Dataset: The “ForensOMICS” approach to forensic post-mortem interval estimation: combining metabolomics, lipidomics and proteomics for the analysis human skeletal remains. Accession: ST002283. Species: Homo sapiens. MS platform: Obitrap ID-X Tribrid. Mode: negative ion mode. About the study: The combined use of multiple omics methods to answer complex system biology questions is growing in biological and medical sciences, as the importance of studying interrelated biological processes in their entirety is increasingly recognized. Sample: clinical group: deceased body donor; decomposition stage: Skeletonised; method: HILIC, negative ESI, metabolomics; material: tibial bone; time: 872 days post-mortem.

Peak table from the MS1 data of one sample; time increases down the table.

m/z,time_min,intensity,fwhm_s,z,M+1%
627.445,2.63,1.9e5,6,1,39
805.544,2.63,1.1e5,28,-,-
1007.699,2.63,8.4e4,15,-,-
419.351,2.63,8.2e4,6,-,-
710.428,2.63,7.2e4,7,-,-
643.440,2.63,6.9e4,7,-,-
857.651,2.63,6.8e4,6,1,66
552.461,2.63,6.3e4,4,-,-
795.615,2.63,6.0e4,5,1,51
648.392,2.63,5.8e4,6,-,-
362.245,2.63,5.8e4,6,-,-
416.300,2.63,5.3e4,5,-,-
471.331,2.64,1.9e5,5,1,31
594.336,2.64,1.2e5,6,1,33
588.373,2.64,8.9e4,8,-,-
353.182,2.64,8.0e4,5,-,-
662.324,2.64,7.7e4,5,-,-
395.315,2.64,4.8e4,8,-,-
823.464,2.64,4.6e4,9,-,-
386.289,2.65,9.7e4,6,-,-
462.297,2.66,8.7e4,7,-,-
733.487,2.66,7.0e4,11,1,65
806.547,2.66,5.6e4,13,-,-
620.352,2.67,1.1e5,6,-,-
688.339,2.67,5.1e4,6,-,-
625.430,2.69,2.2e5,6,1,36
657.456,2.69,2.0e5,6,1,40
783.559,2.69,1.9e5,6,1,46
831.559,2.69,1.0e5,27,1,61
741.513,2.69,9.9e4,6,1,36
447.310,2.69,4.9e4,4,-,-
905.656,2.69,4.7e4,8,-,-
856.618,2.69,4.2e4,8,-,-
983.699,2.70,4.8e4,9,-,-
807.152,2.70,4.8e4,6,-,-
633.340,2.70,4.6e4,20,-,-
582.878,2.70,4.3e4,7,-,-
539.393,2.72,1.2e5,7,1,37
731.155,2.72,5.5e4,5,-,-
732.156,2.72,4.6e4,2,1,53
588.337,2.72,4.6e4,8,-,-
813.570,2.73,1.2e5,7,1,42
571.345,2.73,8.3e4,11,-,-
573.362,2.73,5.3e4,14,-,-
371.064,2.74,9.1e4,7,-,-
567.086,2.74,4.4e4,6,-,-
412.121,2.75,4.5e4,8,-,-
798.579,2.77,2.2e5,7,-,-
895.610,2.77,4.7e4,14,1,75
846.577,2.78,6.7e4,19,-,-
559.362,2.78,5.3e4,5,-,-
521.081,2.80,1.1e5,5,1,51
620.323,2.80,1.1e5,5,-,-
383.290,2.80,8.5e4,4,-,-
383.315,2.80,8.4e4,6,-,-
467.336,2.80,6.1e4,9,-,-
795.560,2.81,2.6e5,9,1,60
772.322,2.81,2.4e5,6,1,30
847.590,2.81,2.2e5,37,-,-
475.341,2.81,1.7e5,5,1,36
808.563,2.81,1.6e5,15,-,-
587.505,2.81,1.5e5,3,1,36
863.584,2.81,1.5e5,19,-,-
877.601,2.81,1.4e5,11,1,59
708.474,2.81,1.3e5,24,-,-
511.174,2.81,1.3e5,14,-,-
649.442,2.81,1.3e5,6,-,-
599.378,2.81,1.2e5,7,-,-
837.569,2.81,1.2e5,32,-,-
558.331,2.81,1.2e5,5,-,-
829.590,2.81,1.1e5,6,-,-
824.556,2.81,1.1e5,6,-,-
841.564,2.81,1.1e5,6,-,-
731.441,2.81,1.0e5,17,-,-
698.317,2.81,1.0e5,6,-,-
1005.683,2.81,9.9e4,9,1,44
561.376,2.81,9.8e4,8,1,49
613.393,2.81,9.6e4,7,-,-
403.322,2.81,8.8e4,5,-,-
565.446,2.81,7.6e4,8,-,-
1069.698,2.81,7.0e4,7,-,-
679.441,2.81,7.0e4,8,-,-
699.499,2.81,6.4e4,9,-,-
567.388,2.81,6.0e4,3,-,-
799.583,2.81,5.9e4,6,-,-
626.318,2.81,5.3e4,5,-,-
836.555,2.81,5.3e4,10,-,-
374.290,2.81,5.3e4,5,-,-
961.657,2.81,5.1e4,10,-,-
778.278,2.81,4.5e4,6,-,-
1159.709,2.81,4.3e4,3,-,-
659.400,2.82,2.6e5,13,-,-
1091.721,2.82,2.1e5,3,1,51
821.612,2.82,1.8e5,13,-,-
569.335,2.82,1.7e5,10,1,41
822.578,2.82,1.7e5,14,-,-
822.616,2.82,1.5e5,4,-,-
691.477,2.82,1.5e5,11,1,48
553.409,2.82,1.4e5,4,1,44
511.471,2.82,1.4e5,3,-,-
721.487,2.82,1.3e5,11,-,-
843.580,2.82,1.2e5,10,1,59
840.308,2.82,1.1e5,6,-,-
881.632,2.82,1.1e5,7,1,53
564.264,2.82,1.1e5,5,-,-
891.578,2.82,1.1e5,9,1,39
527.288,2.82,1.0e5,9,-,-
453.356,2.82,9.8e4,7,-,-
755.529,2.82,9.7e4,10,1,47
494.358,2.82,9.3e4,16,-,-
889.601,2.82,9.2e4,20,-,-
766.305,2.82,8.3e4,5,-,-
688.311,2.82,8.0e4,4,-,-
870.598,2.82,7.8e4,10,-,-
1111.003,2.82,7.3e4,3,-,-
710.291,2.82,7.2e4,6,-,-
805.622,2.82,7.0e4,13,1,71
865.561,2.82,6.8e4,7,-,-
834.292,2.82,6.5e4,5,-,-
993.684,2.82,6.4e4,6,-,-
908.295,2.82,6.2e4,5,-,-
866.565,2.82,6.2e4,8,-,-
529.336,2.82,5.9e4,4,-,-
1008.704,2.82,5.9e4,6,-,-
505.334,2.82,5.4e4,4,-,-
494.150,2.82,5.3e4,5,-,-
713.479,2.82,5.0e4,7,-,-
908.612,2.82,5.0e4,10,-,-
643.404,2.82,4.5e4,6,-,-
586.357,2.82,4.4e4,17,-,-
693.492,2.82,2.2e5,10,1,50
481.329,2.82,1.8e5,11,1,41
880.618,2.82,1.1e5,13,-,-
871.595,2.82,9.4e4,6,-,-
440.282,2.82,6.8e4,6,-,-
715.532,2.82,6.7e4,8,-,-
894.595,2.82,5.7e4,6,-,-
1049.671,2.82,5.5e4,10,-,-
758.469,2.82,5.2e4,17,-,-
353.162,2.82,5.1e4,3,-,-
404.290,2.82,5.1e4,12,-,-
377.300,2.82,4.6e4,5,-,-
985.667,2.82,4.6e4,5,-,-
509.383,2.82,4.3e4,5,-,-
601.393,2.83,1.9e5,8,-,-
658.459,2.83,8.7e4,6,-,-
895.571,2.83,8.4e4,10,-,-
767.491,2.83,8.2e4,10,-,-
751.533,2.83,7.8e4,15,-,-
381.335,2.83,7.8e4,6,-,-
557.367,2.83,7.5e4,9,-,-
979.668,2.83,6.7e4,13,-,-
749.481,2.83,6.0e4,11,-,-
650.447,2.83,5.2e4,4,-,-
656.439,2.83,5.0e4,6,-,-
780.530,2.83,4.9e4,7,-,-
937.620,2.83,4.8e4,4,-,-
660.398,2.84,1.2e5,13,-,-
420.321,2.84,1.0e5,14,-,-
537.487,2.84,8.7e4,3,-,-
814.601,2.84,8.5e4,5,-,-
725.518,2.84,7.8e4,9,1,57
868.581,2.84,6.4e4,10,-,-
842.566,2.84,6.4e4,9,-,-
422.111,2.84,5.7e4,15,-,-
883.571,2.84,5.4e4,17,-,-
540.365,2.84,5.0e4,9,-,-
700.503,2.84,4.4e4,6,-,-
403.287,2.85,2.0e5,10,-,-
869.595,2.85,1.3e5,9,-,-
697.447,2.85,1.3e5,19,-,-
743.491,2.85,1.3e5,7,-,-
499.362,2.85,9.0e4,6,-,-
793.543,2.85,8.4e4,9,1,58
893.594,2.85,6.1e4,16,-,-
405.302,2.86,1.3e5,10,-,-
439.282,2.86,1.2e5,9,-,-
727.607,2.86,1.0e5,5,-,-
548.295,2.86,7.8e4,5,-,-
687.426,2.86,6.3e4,10,-,-
375.256,2.86,5.3e4,11,-,-
467.302,2.86,4.7e4,6,-,-
693.456,2.86,4.4e4,4,-,-
603.407,2.86,4.4e4,4,-,-
807.559,2.87,2.4e5,29,-,-
544.311,2.87,2.2e5,9,1,56
669.492,2.87,2.0e5,9,1,50
379.278,2.87,1.6e5,8,-,-
544.383,2.87,1.6e5,6,1,40
862.609,2.87,1.4e5,9,-,-
723.465,2.87,1.2e5,13,-,-
741.474,2.87,1.2e5,12,-,-
819.559,2.87,1.1e5,31,1,52
380.270,2.87,1.0e5,9,-,-
1033.678,2.87,9.5e4,18,1,91
1038.711,2.87,9.5e4,11,-,-
875.583,2.87,9.1e4,9,1,70
896.573,2.87,7.7e4,10,-,-
784.486,2.87,7.4e4,10,-,-
753.512,2.87,7.4e4,8,1,68
